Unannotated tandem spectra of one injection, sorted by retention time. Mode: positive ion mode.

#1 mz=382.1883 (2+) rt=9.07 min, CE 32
mz:95.539 int:1
mz:95.554 int:1
mz:382.188 int:100
mz:741.389 int:8
mz:742.385 int:2

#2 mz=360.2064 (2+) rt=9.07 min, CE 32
mz:69.034 int:26
mz:87.044 int:37
mz:89.060 int:100
mz:99.044 int:18
mz:111.044 int:14
mz:122.065 int:15
mz:133.086 int:51
mz:144.078 int:11
mz:177.112 int:10
mz:697.359 int:20

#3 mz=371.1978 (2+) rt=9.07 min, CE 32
mz:69.034 int:69
mz:87.044 int:21
mz:89.060 int:100
mz:99.044 int:36
mz:133.086 int:42
mz:347.168 int:25
mz:521.261 int:36
mz:565.284 int:60
mz:609.310 int:69
mz:653.338 int:25

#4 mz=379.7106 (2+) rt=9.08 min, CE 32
mz:69.034 int:53
mz:89.060 int:100
mz:99.044 int:25
mz:133.086 int:31
mz:233.070 int:21
mz:357.162 int:37
mz:391.195 int:21
mz:521.257 int:27
mz:565.284 int:68
mz:609.306 int:49

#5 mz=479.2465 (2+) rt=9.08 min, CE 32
mz:87.830 int:1
mz:114.957 int:1
mz:119.803 int:1
mz:310.196 int:1
mz:397.196 int:2
mz:459.129 int:2
mz:479.249 int:100
mz:935.494 int:11
mz:936.492 int:5

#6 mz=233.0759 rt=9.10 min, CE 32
mz:84.081 int:5
mz:153.115 int:3
mz:167.112 int:5
mz:173.050 int:4
mz:201.046 int:6
mz:201.161 int:4
mz:210.167 int:17
mz:215.159 int:11
mz:224.164 int:43
mz:233.076 int:100

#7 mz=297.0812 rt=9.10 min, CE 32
mz:130.982 int:7
mz:209.029 int:5
mz:227.039 int:10
mz:233.029 int:5
mz:247.045 int:9
mz:251.038 int:5
mz:265.056 int:100
mz:279.175 int:6
mz:281.052 int:12
mz:283.069 int:92

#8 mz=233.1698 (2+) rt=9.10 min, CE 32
mz:84.081 int:11
mz:167.112 int:14
mz:173.049 int:7
mz:201.047 int:9
mz:210.167 int:39
mz:210.668 int:9
mz:215.159 int:28
mz:224.165 int:100
mz:224.666 int:26
mz:402.298 int:6

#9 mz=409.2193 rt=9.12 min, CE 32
mz:281.144 int:1
mz:321.137 int:1
mz:329.146 int:1
mz:339.149 int:1
mz:347.151 int:3
mz:355.161 int:1
mz:365.161 int:1
mz:373.169 int:1
mz:391.180 int:4
mz:409.219 int:100

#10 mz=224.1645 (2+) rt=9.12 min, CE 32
mz:84.081 int:5
mz:149.961 int:6
mz:167.112 int:7
mz:208.033 int:7
mz:210.166 int:7
mz:215.159 int:20
mz:215.660 int:6
mz:226.044 int:100
mz:227.041 int:15
mz:228.022 int:10

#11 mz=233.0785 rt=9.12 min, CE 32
mz:84.081 int:13
mz:153.115 int:10
mz:155.038 int:11
mz:167.112 int:14
mz:173.048 int:13
mz:201.047 int:18
mz:210.167 int:28
mz:215.159 int:25
mz:224.164 int:100
mz:233.076 int:77

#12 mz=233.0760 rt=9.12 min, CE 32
mz:84.080 int:11
mz:155.038 int:12
mz:167.113 int:12
mz:173.048 int:12
mz:201.046 int:24
mz:210.167 int:36
mz:215.160 int:27
mz:219.028 int:8
mz:224.164 int:100
mz:233.076 int:77

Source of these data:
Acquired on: Thermo Q Exactive HF-X Orbitrap
This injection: run type: pooled QC; chromatography: Reversed phase; Acquity UPLC HSS T3 C18 (100 x 2.1mm, 1.8um); material: Seminal plasma
Dataset: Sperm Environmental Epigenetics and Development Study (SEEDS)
